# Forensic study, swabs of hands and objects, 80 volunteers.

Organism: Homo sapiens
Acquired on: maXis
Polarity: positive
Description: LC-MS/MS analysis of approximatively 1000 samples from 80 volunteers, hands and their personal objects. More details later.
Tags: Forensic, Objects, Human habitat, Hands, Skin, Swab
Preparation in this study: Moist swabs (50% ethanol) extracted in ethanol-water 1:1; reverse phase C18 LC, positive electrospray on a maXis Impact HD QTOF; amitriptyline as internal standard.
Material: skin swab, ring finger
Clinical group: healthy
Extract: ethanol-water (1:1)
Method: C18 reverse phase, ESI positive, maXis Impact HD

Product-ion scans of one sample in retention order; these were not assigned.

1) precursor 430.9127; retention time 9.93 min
[[90.977,0.25] / [137.959,0.05] / [158.962,0.22] / [159.967,0.07] / [167.040,0.05] / [199.195,0.08] / [200.981,0.05] / [226.951,1.00] / [227.004,0.07] / [227.958,0.07] / [228.952,0.07] / [294.939,0.09] / [305.135,0.08] / [307.815,0.05] / [311.280,0.06] / [362.925,0.13] / [365.091,0.05] / [399.074,0.05] / [415.417,0.06] / [428.381,0.05] / [429.323,0.07] / [429.389,0.06]]

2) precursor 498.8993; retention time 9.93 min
[[90.975,0.31] / [121.016,0.09] / [150.970,0.09] / [153.137,0.12] / [158.964,0.27] / [160.969,0.13] / [226.951,1.00] / [227.953,0.12] / [262.944,0.09] / [294.936,0.12] / [328.827,0.11] / [362.921,0.39] / [362.963,0.09] / [364.927,0.09] / [371.189,0.09] / [430.918,0.30] / [433.821,0.10] / [479.041,0.11] / [479.381,0.09] / [496.284,0.09] / [497.339,0.09] / [497.383,0.09]]

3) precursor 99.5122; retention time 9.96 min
[[77.999,0.15] / [79.015,0.22] / [81.963,0.21] / [82.017,0.17] / [87.007,0.44] / [88.004,0.70] / [89.001,0.40] / [95.956,0.19] / [95.983,0.17] / [96.006,0.25] / [97.010,1.00] / [98.007,0.38]]

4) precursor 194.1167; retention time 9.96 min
[[84.954,0.43] / [113.942,1.00] / [113.969,0.43] / [122.064,0.46] / [124.086,0.58] / [125.963,0.53] / [126.966,0.43] / [147.986,0.43] / [152.949,0.45] / [153.933,0.36] / [154.964,0.83] / [159.970,0.38] / [167.975,0.46] / [170.958,0.42] / [171.963,0.64] / [172.973,0.74] / [175.964,0.45] / [176.001,0.52] / [176.989,0.47] / [190.982,0.40] / [191.002,0.40] / [194.120,0.89]]

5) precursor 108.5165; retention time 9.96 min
[[77.001,0.34] / [77.998,0.31] / [81.995,0.20] / [86.009,0.29] / [86.033,0.08] / [87.006,0.94] / [88.956,0.19] / [90.948,0.20] / [95.012,0.36] / [96.008,0.53] / [96.957,0.17] / [97.988,0.23] / [98.013,1.00] / [99.132,0.17] / [100.049,0.13]]

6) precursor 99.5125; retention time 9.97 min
[[78.999,0.16] / [79.019,0.40] / [79.993,0.17] / [82.010,0.14] / [87.003,1.00] / [88.003,0.26] / [88.023,0.60] / [89.002,0.16] / [89.013,0.30] / [89.115,0.16] / [91.007,0.26] / [95.062,0.14] / [96.011,0.33] / [97.010,0.97] / [97.030,0.82] / [98.006,0.45]]

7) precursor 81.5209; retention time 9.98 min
[[78.932,0.09] / [79.018,1.00] / [79.043,0.09]]

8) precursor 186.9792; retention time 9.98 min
[[101.938,0.26] / [101.966,0.51] / [114.966,0.29] / [119.975,0.98] / [126.989,0.32] / [129.975,0.37] / [135.944,0.41] / [141.982,0.31] / [142.009,0.34] / [142.993,0.33] / [145.951,1.00] / [146.960,0.26] / [153.950,0.32] / [159.974,0.29] / [161.977,0.30] / [162.007,0.28] / [162.966,0.36] / [163.942,0.81] / [163.961,0.65] / [165.962,0.33] / [168.026,0.29] / [181.974,0.48]]

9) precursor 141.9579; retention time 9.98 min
[[84.957,0.33] / [96.969,0.27] / [97.968,1.00] / [98.972,0.40] / [101.029,0.45] / [101.868,0.23] / [102.949,0.36] / [102.975,0.45] / [108.957,0.42] / [113.961,0.31] / [115.964,0.48] / [115.981,0.47] / [116.979,0.49] / [117.972,0.29] / [118.967,0.32] / [126.969,0.36] / [127.970,0.73] / [128.938,0.47] / [131.030,0.42] / [131.882,0.04] / [131.978,0.65] / [133.977,0.16]]

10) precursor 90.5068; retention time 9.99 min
[[78.004,0.04] / [79.001,0.05] / [79.018,0.34] / [87.004,0.10] / [88.024,1.00]]

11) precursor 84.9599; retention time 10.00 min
[[84.078,0.38] / [84.959,1.00]]

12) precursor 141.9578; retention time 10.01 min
[[83.023,0.30] / [84.965,0.28] / [97.968,0.52] / [97.990,0.27] / [112.953,0.30] / [113.962,1.00] / [115.963,0.28] / [126.968,0.28] / [131.971,0.31] / [135.963,0.28] / [139.991,0.48] / [141.957,0.87]]

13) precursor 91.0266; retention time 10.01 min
[[79.017,0.38] / [81.012,0.05] / [87.003,0.06] / [88.021,1.00] / [89.006,0.05]]
